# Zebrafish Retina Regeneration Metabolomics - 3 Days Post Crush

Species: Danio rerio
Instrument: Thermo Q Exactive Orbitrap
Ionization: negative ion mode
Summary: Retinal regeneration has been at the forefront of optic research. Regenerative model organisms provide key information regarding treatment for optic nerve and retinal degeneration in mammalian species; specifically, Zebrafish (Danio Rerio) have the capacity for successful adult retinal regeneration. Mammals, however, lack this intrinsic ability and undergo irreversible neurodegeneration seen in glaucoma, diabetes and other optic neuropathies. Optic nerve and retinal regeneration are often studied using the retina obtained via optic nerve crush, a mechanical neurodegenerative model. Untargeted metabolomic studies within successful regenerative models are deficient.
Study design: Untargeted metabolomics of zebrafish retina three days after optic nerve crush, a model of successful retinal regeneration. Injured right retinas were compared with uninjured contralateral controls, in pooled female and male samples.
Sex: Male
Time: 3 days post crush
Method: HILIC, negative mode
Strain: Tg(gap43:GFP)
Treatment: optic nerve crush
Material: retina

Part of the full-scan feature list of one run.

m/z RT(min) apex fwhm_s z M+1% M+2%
268.011 1.91 1.1e5 43 - - -
188.056 1.91 1.1e5 35 - - -
298.042 1.91 1.1e5 25 - - -
264.000 1.91 1.1e5 38 - - -
185.003 1.93 5.3e5 37 - - -
213.017 1.93 5.0e5 19 - - -
321.113 1.93 4.8e5 21 1 15 32
143.071 1.93 4.3e5 155 - - -
286.000 1.93 4.3e5 43 - - -
253.013 1.93 4.0e5 17 - - -
111.008 1.93 3.1e5 61 - - -
187.025 1.93 2.9e5 62 - - -
191.019 1.93 2.7e5 91 - - -
115.948 1.93 1.7e5 60 - - -
190.965 1.93 1.6e5 10 - - -
137.037 1.93 1.4e5 10 - - -
92.049 1.93 1.4e5 16 - - -
126.019 1.93 1.3e5 48 - - -
112.039 1.93 1.2e5 36 - - -
368.122 1.93 1.2e5 23 - - -
139.006 1.95 2.6e5 18 - - -
215.014 1.95 1.8e5 19 - - -
234.907 1.95 1.7e5 40 - - -
271.023 1.95 1.4e5 25 - - -
193.037 1.95 1.3e5 31 - - -
256.989 1.95 1.3e5 28 - - -
193.999 1.95 1.3e5 26 - - -
245.103 1.95 1.1e5 45 - - -
173.118 1.95 1.1e5 81 - - -
203.056 1.96 3.1e5 55 - - -
304.032 1.98 1.3e5 36 - - -
245.989 1.98 1.1e5 21 - - -
160.937 2.00 2.0e6 82 - - -
114.948 2.00 1.4e6 76 - - -
177.040 2.00 8.3e5 62 - - -
288.995 2.00 6.8e5 118 - - -
116.926 2.00 5.5e5 32 - - -
373.078 2.00 3.7e5 24 - - -
148.061 2.00 2.7e5 24 - - -
302.052 2.00 1.6e5 21 - - -
150.889 2.00 1.1e5 10 - - -
202.957 2.00 1.1e5 53 - - -
237.062 2.00 1.0e5 21 - - -
159.942 2.02 1.5e6 80 - - -
132.923 2.02 7.4e5 20 - - -
345.158 2.02 4.9e5 42 - - -
158.942 2.02 3.8e5 26 - - -
441.081 2.02 1.2e5 22 - - -
202.036 2.02 1.0e5 19 - - -
116.927 2.03 1.1e6 18 - - -
232.046 2.05 1.7e5 46 - - -
341.052 2.07 1.8e5 25 - - -
263.950 2.07 1.7e5 53 - - -
318.941 2.07 1.4e5 40 - - -
138.875 2.09 2.5e5 12 - - -
159.066 2.09 2.3e5 21 - - -
239.129 2.09 1.1e5 57 - - -
127.003 2.10 2.7e5 24 - - -
136.891 2.12 1.7e6 25 - - -
129.055 2.12 1.1e6 34 - - -
199.025 2.12 1.7e5 22 - - -
183.027 2.12 1.5e5 20 - - -
100.925 2.12 1.4e5 69 - - -
142.943 2.12 1.2e5 77 - - -
277.185 2.12 1.2e5 46 - - -
191.107 2.14 1.2e5 68 - - -
135.075 2.16 2.1e6 6 - - -
132.923 2.16 7.5e5 8 - - -
173.040 2.16 1.4e5 16 - - -
259.865 2.16 1.3e5 37 - - -
135.043 2.17 7.4e5 17 - - -
160.943 2.17 7.1e5 73 - - -
133.076 2.17 3.3e5 99 - - -
235.974 2.17 1.9e5 12 - - -
285.889 2.17 1.6e5 43 - - -
289.999 2.17 1.5e5 124 - - -
214.992 2.17 1.4e5 14 - - -
263.940 2.17 1.1e5 15 - - -
234.976 2.19 2.9e5 54 - - -
329.153 2.19 1.5e5 52 - - -
216.945 2.19 1.4e5 36 - - -
84.008 2.21 2.1e6 20 - - -
195.087 2.21 1.6e6 17 1 10 -
186.103 2.21 7.5e5 103 - - -
171.042 2.21 4.2e5 16 - - -
130.956 2.21 2.9e5 54 - - -
175.124 2.21 2.3e5 71 - - -
178.073 2.21 1.7e5 24 - - -
124.971 2.23 2.8e5 42 - - -
138.875 2.23 1.9e5 7 - - -
158.944 2.23 1.8e5 31 - - -
298.857 2.23 1.2e5 32 - - -
151.039 2.24 1.4e6 34 1 10 -
288.930 2.24 1.1e6 36 1 11 -
189.004 2.24 8.4e5 41 - - -
118.932 2.24 5.4e5 79 - - -
229.145 2.24 4.4e5 29 - - -
161.108 2.24 3.2e5 105 - - -
147.092 2.24 3.0e5 92 - - -
294.180 2.24 2.8e5 53 - - -
107.049 2.24 2.1e5 28 - - -
125.046 2.24 1.8e5 21 - - -
169.014 2.24 1.1e5 68 - - -
192.033 2.24 1.1e5 27 - - -
135.075 2.26 2.1e6 6 - - -
71.013 2.26 1.1e6 25 - - -
132.923 2.26 9.4e5 9 - - -
115.920 2.26 6.6e5 76 - - -
135.065 2.26 5.5e5 18 - - -
251.983 2.26 5.1e5 28 - - -
258.865 2.26 4.9e5 37 - - -
217.854 2.26 4.6e5 39 - - -
224.060 2.26 4.2e5 41 - - -
161.009 2.26 2.8e5 39 - - -
119.060 2.26 1.8e5 55 - - -
123.978 2.26 1.8e5 41 - - -
189.139 2.26 1.4e5 75 - - -
112.987 2.26 1.2e5 64 - - -
174.977 2.26 1.2e5 34 - - -
187.107 2.26 1.1e5 81 - - -
106.040 2.28 4.0e5 44 - - -
219.064 2.28 2.8e5 19 - - -
129.022 2.28 1.1e5 61 - - -
256.847 2.30 3.9e5 43 - - -
95.024 2.30 3.8e5 46 - - -
138.055 2.30 2.0e5 30 - - -
222.901 2.30 1.4e5 32 - - -
312.990 2.30 1.1e5 23 - - -
171.027 2.31 2.3e5 29 - - -
132.056 2.31 1.8e5 17 - - -
112.003 2.31 1.5e5 36 - - -
156.920 2.31 1.2e5 32 - - -
135.043 2.33 1.0e6 9 - - -
393.920 2.33 1.3e5 19 - - -
184.934 2.33 1.2e5 35 - - -
258.031 2.33 1.1e5 27 - - -
136.891 2.35 2.0e6 9 - - -
118.040 2.35 1.9e6 39 1 8 -
131.071 2.35 1.1e6 47 1 8 -
158.942 2.35 4.3e5 26 - - -
333.899 2.35 2.7e5 22 - - -
231.978 2.35 1.4e5 32 - - -
158.945 2.35 1.2e5 16 - - -
139.944 2.35 1.2e5 38 - - -
352.214 2.35 1.1e5 59 - - -
170.023 2.37 2.1e6 37 - - -
172.020 2.37 6.9e5 38 - - -
128.009 2.37 4.2e5 20 - - -
234.973 2.37 3.2e5 29 - - -
201.906 2.37 2.3e5 40 - - -
200.119 2.37 1.1e5 80 - - -
133.923 2.37 1.1e5 50 - - -
183.934 2.38 9.7e5 36 - - -
99.925 2.38 9.2e5 10 - - -
197.043 2.38 8.1e5 29 - - -
293.994 2.38 2.7e5 22 - - -
123.019 2.38 2.5e5 124 - - -
119.946 2.38 2.3e5 46 - - -
249.968 2.38 1.6e5 30 - - -
281.249 2.38 1.4e5 94 - - -
190.018 2.38 1.2e5 37 - - -
257.078 2.42 1.1e5 26 - - -
107.035 2.44 1.2e5 47 - - -
216.854 2.45 1.6e6 41 - - -
132.923 2.45 8.2e5 18 - - -
82.029 2.45 3.1e5 76 - - -
138.875 2.45 1.8e5 19 - - -
381.115 2.45 1.3e5 10 - - -
161.913 2.49 4.7e5 62 - - -
378.998 2.49 1.3e5 21 - - -
199.025 2.49 1.3e5 30 - - -
180.842 2.51 1.7e6 15 - - -
267.109 2.51 5.4e5 16 - - -
134.049 2.51 3.3e5 5 - - -
137.891 2.51 3.0e5 43 - - -
207.087 2.51 2.5e5 13 - - -
177.041 2.51 2.4e5 23 - - -
183.060 2.51 1.4e5 43 - - -
403.042 2.51 1.2e5 22 - - -
207.051 2.52 1.7e6 66 1 9 -
174.934 2.52 1.1e6 65 - - -
135.075 2.52 1.0e6 13 - - -
158.060 2.52 6.5e5 43 - - -
156.001 2.52 2.8e5 66 - - -
235.974 2.52 2.6e5 21 - - -
110.043 2.52 2.4e5 58 - - -
284.268 2.52 2.1e5 68 - - -
214.859 2.52 1.9e5 41 - - -
170.996 2.52 1.8e5 22 - - -
108.995 2.52 1.4e5 21 - - -
401.145 2.52 1.4e5 13 - - -
269.071 2.52 1.3e5 15 - - -
183.999 2.52 1.2e5 23 - - -
96.959 2.52 1.1e5 12 - - -
206.942 2.54 5.0e5 81 - - -
160.935 2.54 3.9e5 42 - - -
232.940 2.54 2.3e5 40 - - -
118.969 2.54 1.5e5 22 - - -
219.037 2.54 1.4e5 67 - - -
389.292 2.54 1.2e5 63 - - -
198.931 2.54 1.0e5 47 - - -
174.887 2.56 5.3e5 50 - - -
156.990 2.56 1.8e5 35 - - -
92.927 2.56 1.7e5 53 - - -
172.007 2.56 1.6e5 14 - - -
158.944 2.56 1.2e5 9 - - -
346.016 2.58 1.2e6 12 1 10 94
183.006 2.58 8.4e5 24 - - -
135.894 2.58 7.7e5 45 - - -
417.323 2.58 5.5e5 57 1 26 -
103.003 2.58 4.5e5 14 - - -
159.066 2.58 3.7e5 23 - - -
136.051 2.58 3.1e5 52 - - -
128.034 2.58 1.8e5 50 - - -
164.057 2.58 1.4e5 14 - - -
206.067 2.58 1.1e5 41 - - -
136.891 2.59 2.3e6 10 - - -
178.051 2.59 1.9e6 28 1 10 -
145.050 2.59 1.7e6 29 1 8 -
312.096 2.59 8.2e5 23 - - -
384.026 2.59 3.7e5 24 - - -
132.899 2.59 3.6e5 40 - - -
176.884 2.59 1.8e5 45 - - -
157.991 2.59 1.1e5 8 - - -
199.097 2.59 1.1e5 43 - - -
165.078 2.61 5.0e5 26 - - -
356.122 2.61 2.7e5 20 - - -
384.153 2.61 2.3e5 10 - - -
150.889 2.61 1.9e5 17 - - -
134.060 2.61 1.2e5 30 - - -
132.953 2.61 1.1e5 51 - - -
370.101 2.63 4.0e5 18 1 22 -
180.033 2.63 2.8e5 25 - - -
91.029 2.63 2.6e5 62 - - -
121.040 2.63 2.2e5 21 - - -
136.892 2.63 2.0e5 10 - - -
193.098 2.63 1.1e5 81 - - -
329.086 2.65 1.1e6 21 - - -
327.109 2.65 4.2e5 22 - - -
313.099 2.65 1.2e5 24 - - -
235.956 2.68 1.5e5 6 - - -
135.009 2.68 1.5e5 8 - - -
103.003 2.70 5.8e5 12 - - -
135.043 2.70 3.0e5 5 - - -
326.123 2.70 1.2e5 7 - - -
134.865 2.70 1.1e5 9 - - -
185.009 2.71 8.1e5 16 - - -
99.925 2.71 6.6e5 10 - - -
129.055 2.71 5.2e5 13 - - -
75.008 2.71 4.3e5 30 - - -
234.063 2.71 4.0e5 37 - - -
366.016 2.71 3.5e5 21 - - -
303.064 2.71 2.1e5 23 - - -
445.149 2.71 1.9e5 18 - - -
330.089 2.71 1.3e5 22 - - -
110.035 2.71 1.2e5 24 - - -
326.103 2.71 1.1e5 15 - - -
183.006 2.73 5.5e5 4 - - -
193.108 2.73 3.5e5 146 - - -
347.074 2.73 3.4e5 14 - - -
158.942 2.73 2.7e5 26 - - -
132.867 2.73 2.2e5 16 - - -
239.042 2.73 1.4e5 7 - - -
178.051 2.75 1.5e6 5 - - -
132.923 2.75 6.4e5 27 - - -
328.115 2.75 2.7e5 22 - - -
267.087 2.75 1.4e5 24 - - -
232.930 2.75 1.1e5 13 - - -
143.107 2.77 1.8e6 96 - - -
135.050 2.77 7.5e5 13 - - -
121.040 2.77 2.2e5 8 - - -
314.090 2.77 1.8e5 14 - - -
175.934 2.77 1.5e5 76 - - -
171.007 2.78 2.1e6 9 - - -
135.027 2.78 1.9e6 13 - - -
182.988 2.78 5.7e5 47 - - -
183.006 2.78 4.2e5 26 - - -
97.040 2.78 3.8e5 63 - - -
135.037 2.78 2.7e5 6 - - -
135.046 2.78 2.7e5 8 - - -
152.035 2.78 1.8e5 27 - - -
293.080 2.80 2.6e5 13 - - -
232.046 2.80 2.4e5 16 - - -
403.126 2.80 1.9e5 14 - - -
422.122 2.80 1.4e5 13 - - -
84.008 2.82 1.9e6 7 - - -
351.107 2.82 1.2e6 13 1 20 -
174.934 2.82 1.0e6 27 - - -
194.987 2.82 4.5e5 20 - - -
136.051 2.82 2.8e5 54 - - -
309.026 2.82 1.9e5 18 - - -
68.024 2.82 1.8e5 9 - - -
325.066 2.82 1.4e5 38 - - -
140.034 2.82 1.0e5 37 - - -
111.019 2.84 2.0e6 20 - - -
192.990 2.84 1.5e6 21 - - -
251.068 2.84 4.7e5 12 - - -
137.031 2.84 3.1e5 19 - - -
236.060 2.84 2.9e5 28 - - -
274.950 2.84 2.3e5 21 - - -
220.009 2.84 2.1e5 17 - - -
121.040 2.84 2.1e5 9 - - -
258.045 2.84 1.6e5 24 - - -
401.084 2.84 1.4e5 20 - - -
324.987 2.85 5.6e5 15 - - -
135.046 2.85 3.7e5 13 - - -
200.056 2.85 3.4e5 20 - - -
92.024 2.85 2.8e5 21 - - -
157.012 2.85 2.7e5 23 - - -
244.060 2.85 2.4e5 19 - - -
302.053 2.85 2.0e5 14 - - -
243.069 2.85 1.4e5 6 - - -
178.062 2.85 1.2e5 63 - - -
220.084 2.85 1.2e5 63 - - -
367.046 2.85 1.1e5 25 - - -
94.980 2.87 9.7e5 3 - - -
359.004 2.87 1.7e5 22 - - -
195.052 2.87 1.5e5 19 - - -
271.070 2.89 8.3e5 15 1 11 -
220.048 2.89 4.2e5 18 - - -
333.095 2.89 2.6e5 18 - - -
195.087 2.89 2.3e5 12 - - -
380.099 2.89 2.1e5 13 - - -
403.010 2.89 2.1e5 19 - - -
303.991 2.89 1.1e5 19 - - -
110.024 2.91 3.5e5 20 - - -
289.068 2.91 3.0e5 19 - - -
487.133 2.91 1.6e5 15 - - -
141.019 2.91 1.2e5 57 - - -
206.082 2.91 1.1e5 27 - - -
135.033 2.92 2.2e6 9 - - -
135.034 2.92 8.0e5 12 - - -
194.906 2.92 5.4e5 10 - - -
322.989 2.92 5.3e5 22 1 14 -
282.040 2.92 4.8e5 21 - - -
456.173 2.92 3.6e5 10 - - -
135.040 2.92 3.1e5 10 - - -
348.142 2.92 2.5e5 9 - - -
134.023 2.92 1.3e5 20 - - -
270.012 2.92 1.1e5 19 - - -
169.025 2.92 1.1e5 24 - - -
235.957 2.94 5.2e5 16 - - -
342.988 2.94 4.1e5 13 - - -
211.099 2.94 2.1e5 12 - - -
834.511 2.94 2.0e5 7 1 65 -
789.416 2.94 1.1e5 8 - - -
253.002 2.96 5.1e5 12 - - -
135.015 2.96 2.6e5 19 - - -
107.024 2.96 2.3e5 95 - - -
362.003 2.96 1.8e5 23 - - -
361.126 2.96 1.7e5 18 - - -
231.019 2.96 1.6e5 13 - - -
280.037 2.96 1.3e5 14 - - -
362.079 2.98 8.9e5 15 1 14 -
185.009 2.98 6.6e5 4 - - -
129.055 2.98 5.0e5 28 - - -
341.047 2.98 3.2e5 14 - - -
232.962 2.98 2.5e5 17 - - -
87.044 2.98 1.7e5 51 - - -
312.028 2.98 1.4e5 16 - - -
136.037 2.98 1.2e5 5 - - -
130.040 2.99 1.2e5 96 - - -
210.044 3.01 7.6e5 21 - - -
129.018 3.01 7.1e5 44 - - -
236.093 3.01 2.0e5 14 - - -
281.055 3.01 1.6e5 14 - - -
95.983 3.01 1.3e5 16 - - -
178.844 3.03 8.3e5 4 - - -
180.842 3.03 8.0e5 4 - - -
132.899 3.03 5.3e5 9 - - -
245.078 3.03 3.2e5 13 - - -
334.883 3.03 3.0e5 13 1 23 -
285.136 3.03 2.1e5 7 - - -
352.927 3.03 1.6e5 9 - - -
305.100 3.03 1.4e5 13 - - -
150.889 3.03 1.4e5 12 - - -
374.176 3.03 1.2e5 14 - - -
138.889 3.03 1.2e5 12 - - -
119.024 3.03 1.1e5 89 - - -
214.947 3.03 1.1e5 10 - - -
135.894 3.05 1.1e6 7 1 6 30
152.939 3.05 8.5e5 15 - - -
183.934 3.05 7.6e5 9 - - -
165.076 3.05 4.2e5 12 - - -
253.093 3.05 4.1e5 13 - - -
193.071 3.05 1.5e5 13 - - -
229.049 3.05 1.1e5 12 - - -
96.976 3.06 3.8e5 18 - - -
163.061 3.06 3.2e5 19 - - -
225.098 3.06 2.6e5 12 - - -
192.911 3.06 1.5e5 9 - - -
130.956 3.08 1.9e5 14 - - -
179.958 3.08 1.3e5 16 - - -
152.057 3.08 1.1e5 8 - - -
212.951 3.10 1.3e6 12 - - -
135.894 3.10 1.0e6 5 - - -
183.934 3.10 8.5e5 6 - - -
216.854 3.10 8.2e5 10 - - -
288.930 3.10 5.7e5 13 - - -
215.129 3.10 4.8e5 13 1 11 -
